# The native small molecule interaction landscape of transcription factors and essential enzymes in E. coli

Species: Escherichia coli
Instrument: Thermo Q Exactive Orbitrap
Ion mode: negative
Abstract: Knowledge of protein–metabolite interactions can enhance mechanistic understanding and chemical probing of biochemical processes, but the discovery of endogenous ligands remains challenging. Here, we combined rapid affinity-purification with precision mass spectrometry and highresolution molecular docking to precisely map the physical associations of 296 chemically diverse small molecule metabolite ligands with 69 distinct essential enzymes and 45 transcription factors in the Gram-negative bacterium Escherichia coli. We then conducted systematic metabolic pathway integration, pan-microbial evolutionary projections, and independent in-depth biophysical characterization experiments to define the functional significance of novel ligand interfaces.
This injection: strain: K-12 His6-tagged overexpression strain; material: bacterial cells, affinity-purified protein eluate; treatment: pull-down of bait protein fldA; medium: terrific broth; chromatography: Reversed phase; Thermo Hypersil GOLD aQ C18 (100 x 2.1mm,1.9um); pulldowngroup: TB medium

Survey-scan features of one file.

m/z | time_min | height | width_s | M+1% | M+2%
407.229 | 8.29 | 4.7e4 | 6 | - | -
272.121 | 8.29 | 4.3e4 | 18 | - | -
257.066 | 8.29 | 4.3e4 | 9 | - | -
313.238 | 8.31 | 7.4e4 | 19 | - | -
409.245 | 8.31 | 6.0e4 | 12 | - | -
450.223 | 8.31 | 5.8e4 | 19 | - | -
469.316 | 8.33 | 8.2e4 | 5 | - | -
281.104 | 8.33 | 7.3e4 | 18 | - | -
220.178 | 8.33 | 5.6e4 | 337 | - | -
523.473 | 8.37 | 1.1e5 | 8 | - | -
330.308 | 8.37 | 8.7e4 | 22 | - | -
125.899 | 8.37 | 7.6e4 | 11 | - | -
355.140 | 8.37 | 6.5e4 | 32 | - | -
285.171 | 8.37 | 5.5e4 | 14 | - | -
151.075 | 8.39 | 9.1e4 | 75 | - | -
397.186 | 8.39 | 5.5e4 | 9 | - | -
174.076 | 8.39 | 5.3e4 | 190 | - | -
201.040 | 8.39 | 5.1e4 | 78 | - | -
341.251 | 8.43 | 6.9e4 | 25 | - | -
413.217 | 8.43 | 6.6e4 | 54 | - | -
339.289 | 8.43 | 6.1e4 | 6 | - | -
339.181 | 8.43 | 5.8e4 | 42 | - | -
355.176 | 8.45 | 1.1e5 | 68 | - | -
355.339 | 8.45 | 1.0e5 | 15 | - | -
245.139 | 8.45 | 5.1e4 | 20 | - | -
195.102 | 8.49 | 8.5e4 | 40 | - | -
203.055 | 8.49 | 8.4e4 | 83 | - | -
415.197 | 8.49 | 6.1e4 | 5 | - | -
339.145 | 8.53 | 9.5e4 | 19 | - | -
375.166 | 8.53 | 7.4e4 | 34 | - | -
313.238 | 8.53 | 7.4e4 | 11 | - | -
325.165 | 8.55 | 9.8e4 | 32 | - | -
415.233 | 8.55 | 8.8e4 | 45 | - | -
593.514 | 8.55 | 7.7e4 | 5 | - | -
359.207 | 8.55 | 7.6e4 | 34 | - | -
551.343 | 8.55 | 7.4e4 | 7 | - | -
401.254 | 8.57 | 9.1e4 | 42 | - | -
399.202 | 8.57 | 6.8e4 | 35 | - | -
461.257 | 8.59 | 9.3e4 | 19 | - | -
189.076 | 8.59 | 9.3e4 | 10 | - | -
359.298 | 8.59 | 8.9e4 | 36 | - | -
257.066 | 8.59 | 8.5e4 | 15 | - | -
178.843 | 8.59 | 7.8e4 | 6 | - | -
141.091 | 8.59 | 6.9e4 | 156 | - | -
525.219 | 8.60 | 1.1e5 | 17 | - | -
470.260 | 8.60 | 9.9e4 | 22 | - | -
369.155 | 8.60 | 9.7e4 | 29 | - | -
170.995 | 8.60 | 8.6e4 | 35 | - | -
274.137 | 8.60 | 7.5e4 | 15 | - | -
479.267 | 8.60 | 7.2e4 | 13 | - | -
333.155 | 8.62 | 7.7e4 | 16 | - | -
341.124 | 8.64 | 9.7e4 | 38 | - | -
702.507 | 8.64 | 8.9e4 | 11 | - | -
401.291 | 8.66 | 1.1e5 | 49 | - | -
303.236 | 8.66 | 1.0e5 | 32 | - | -
247.118 | 8.66 | 9.6e4 | 30 | - | -
173.956 | 8.66 | 9.4e4 | 17 | - | -
165.054 | 8.66 | 9.4e4 | 44 | - | -
151.987 | 8.66 | 9.1e4 | 7 | - | -
231.050 | 8.66 | 6.6e4 | 8 | - | -
196.061 | 8.68 | 7.5e4 | 9 | - | -
268.155 | 8.68 | 7.1e4 | 12 | - | -
170.045 | 8.70 | 9.6e4 | 8 | - | -
185.100 | 8.70 | 8.6e4 | 8 | - | -
383.171 | 8.70 | 7.2e4 | 16 | - | -
297.170 | 8.72 | 1.0e5 | 7 | - | -
401.181 | 8.72 | 9.7e4 | 37 | - | -
130.991 | 8.72 | 8.9e4 | 13 | - | -
271.155 | 8.72 | 8.2e4 | 39 | - | -
467.250 | 8.74 | 9.7e4 | 27 | - | -
402.006 | 8.76 | 9.5e4 | 10 | - | -
551.343 | 8.76 | 9.1e4 | 13 | - | -
327.108 | 8.78 | 9.0e4 | 9 | - | -
358.278 | 8.78 | 8.0e4 | 13 | - | -
477.289 | 8.80 | 1.1e5 | 43 | - | -
261.134 | 8.80 | 9.5e4 | 77 | - | -
257.066 | 8.80 | 9.0e4 | 21 | - | -
361.186 | 8.82 | 9.1e4 | 15 | - | -
151.987 | 8.82 | 8.1e4 | 8 | - | -
556.303 | 8.84 | 1.1e5 | 30 | - | -
311.113 | 8.84 | 1.1e5 | 35 | - | -
369.191 | 8.84 | 1.0e5 | 47 | - | -
195.102 | 8.84 | 9.4e4 | 16 | - | -
281.103 | 8.84 | 8.8e4 | 16 | - | -
429.212 | 8.84 | 8.6e4 | 39 | - | -
168.019 | 8.84 | 7.9e4 | 49 | - | -
325.129 | 8.86 | 1.0e5 | 62 | - | -
339.145 | 8.86 | 9.7e4 | 21 | - | -
243.051 | 8.86 | 9.4e4 | 43 | - | -
420.303 | 8.89 | 9.4e4 | 15 | - | -
216.087 | 8.91 | 8.7e4 | 7 | - | -
172.060 | 8.91 | 8.5e4 | 13 | - | -
299.026 | 8.95 | 1.1e5 | 13 | - | -
178.993 | 8.95 | 1.0e5 | 35 | - | -
274.137 | 8.95 | 9.6e4 | 12 | - | -
271.154 | 8.95 | 9.3e4 | 8 | - | -
325.165 | 8.95 | 8.5e4 | 14 | - | -
121.064 | 8.95 | 8.4e4 | 8 | - | -
277.129 | 8.95 | 8.2e4 | 8 | - | -
371.207 | 8.97 | 9.8e4 | 20 | - | -
203.055 | 8.99 | 1.1e5 | 44 | - | -
246.106 | 8.99 | 9.9e4 | 42 | - | -
275.150 | 8.99 | 9.8e4 | 54 | - | -
373.150 | 8.99 | 9.6e4 | 15 | - | -
189.076 | 8.99 | 9.3e4 | 9 | - | -
525.219 | 8.99 | 8.3e4 | 8 | - | -
127.002 | 9.03 | 9.6e4 | 14 | - | -
185.100 | 9.03 | 9.2e4 | 15 | - | -
135.893 | 9.05 | 1.1e5 | 7 | - | -
122.023 | 9.11 | 1.1e5 | 23 | - | -
136.942 | 9.11 | 8.9e4 | 19 | - | -
158.081 | 9.11 | 8.6e4 | 13 | - | -
192.066 | 9.11 | 7.3e4 | 6 | - | -
275.150 | 9.18 | 1.1e5 | 8 | - | -
401.181 | 9.18 | 1.0e5 | 6 | - | -
339.290 | 9.18 | 9.5e4 | 32 | - | -
616.319 | 9.20 | 1.1e5 | 7 | - | -
195.102 | 9.20 | 1.1e5 | 5 | - | -
447.260 | 9.20 | 9.8e4 | 6 | - | -
521.314 | 9.20 | 8.5e4 | 10 | - | -
283.137 | 9.22 | 1.1e5 | 24 | - | -
169.016 | 9.22 | 1.0e5 | 10 | - | -
598.351 | 9.22 | 1.0e5 | 14 | - | -
339.144 | 9.22 | 8.2e4 | 12 | - | -
220.082 | 9.22 | 8.1e4 | 13 | - | -
123.007 | 9.24 | 1.0e5 | 19 | - | -
529.267 | 9.24 | 1.0e5 | 51 | - | -
305.124 | 9.26 | 1.1e5 | 9 | - | -
528.247 | 9.26 | 1.1e5 | 21 | - | -
246.106 | 9.26 | 1.1e5 | 17 | - | -
226.071 | 9.28 | 1.1e5 | 70 | - | -
216.095 | 9.28 | 1.1e5 | 20 | - | -
201.040 | 9.28 | 1.1e5 | 23 | - | -
174.076 | 9.30 | 9.9e4 | 8 | - | -
417.213 | 9.30 | 9.6e4 | 13 | - | -
425.231 | 9.36 | 1.0e5 | 23 | - | -
131.070 | 9.38 | 9.0e4 | 14 | - | -
431.192 | 9.38 | 7.8e4 | 6 | - | -
746.462 | 9.40 | 1.1e5 | 21 | - | -
553.341 | 9.40 | 1.1e5 | 13 | - | -
195.102 | 9.40 | 1.0e5 | 13 | - | -
665.298 | 9.40 | 9.3e4 | 14 | - | -
118.013 | 9.42 | 1.1e5 | 12 | - | -
299.186 | 9.42 | 1.1e5 | 73 | - | -
194.045 | 9.42 | 1.1e5 | 20 | - | -
163.075 | 9.42 | 1.0e5 | 21 | - | -
257.066 | 9.42 | 1.0e5 | 31 | - | -
155.001 | 9.44 | 9.6e4 | 10 | - | -
154.013 | 9.44 | 8.7e4 | 29 | - | -
127.002 | 9.45 | 1.1e5 | 25 | - | -
361.150 | 9.45 | 1.1e5 | 10 | - | -
415.233 | 9.45 | 9.7e4 | 8 | - | -
174.076 | 9.45 | 9.0e4 | 8 | - | -
142.005 | 9.45 | 8.6e4 | 10 | - | -
305.124 | 9.47 | 9.9e4 | 13 | - | -
326.046 | 9.47 | 8.9e4 | 12 | - | -
268.155 | 9.53 | 1.1e5 | 44 | - | -
433.316 | 9.53 | 9.2e4 | 14 | - | -
179.045 | 9.55 | 1.1e5 | 36 | - | -
207.138 | 9.55 | 1.1e5 | 12 | - | -
535.349 | 9.55 | 1.1e5 | 10 | - | -
130.050 | 9.55 | 1.1e5 | 22 | - | -
529.287 | 9.55 | 9.2e4 | 14 | - | -
294.182 | 9.55 | 9.0e4 | 6 | - | -
130.930 | 9.55 | 8.9e4 | 12 | - | -
563.343 | 9.55 | 8.7e4 | 12 | - | -
359.134 | 9.55 | 8.6e4 | 9 | - | -
191.107 | 9.57 | 1.0e5 | 10 | - | -
169.032 | 9.59 | 1.0e5 | 8 | - | -
839.572 | 9.59 | 8.6e4 | 13 | - | -
287.077 | 9.59 | 8.4e4 | 13 | - | -
485.211 | 9.61 | 9.5e4 | 12 | - | -
432.297 | 9.61 | 9.0e4 | 9 | - | -
275.150 | 9.63 | 1.0e5 | 29 | - | -
243.051 | 9.63 | 9.9e4 | 9 | - | -
594.278 | 9.65 | 1.0e5 | 13 | - | -
199.133 | 9.67 | 1.1e5 | 28 | - | -
620.382 | 9.67 | 9.6e4 | 10 | - | -
126.029 | 9.71 | 8.5e4 | 16 | - | -
146.023 | 9.71 | 7.4e4 | 9 | - | -
169.069 | 9.72 | 9.1e4 | 13 | - | -
299.186 | 9.76 | 9.9e4 | 23 | - | -
339.290 | 9.80 | 9.7e4 | 10 | - | -
244.119 | 9.80 | 9.2e4 | 10 | - | -
417.212 | 9.82 | 9.7e4 | 13 | - | -
294.182 | 9.82 | 9.2e4 | 10 | - | -
163.075 | 9.84 | 9.5e4 | 7 | - | -
477.343 | 9.84 | 8.7e4 | 8 | - | -
305.124 | 9.84 | 8.3e4 | 14 | - | -
194.045 | 9.86 | 1.0e5 | 8 | - | -
563.343 | 9.86 | 1.0e5 | 7 | - | -
361.150 | 9.88 | 1.1e5 | 17 | - | -
139.006 | 9.88 | 9.1e4 | 9 | - | -
169.013 | 9.88 | 7.8e4 | 6 | - | -
361.186 | 9.88 | 7.5e4 | 8 | - | -
271.013 | 9.88 | 7.3e4 | 12 | - | -
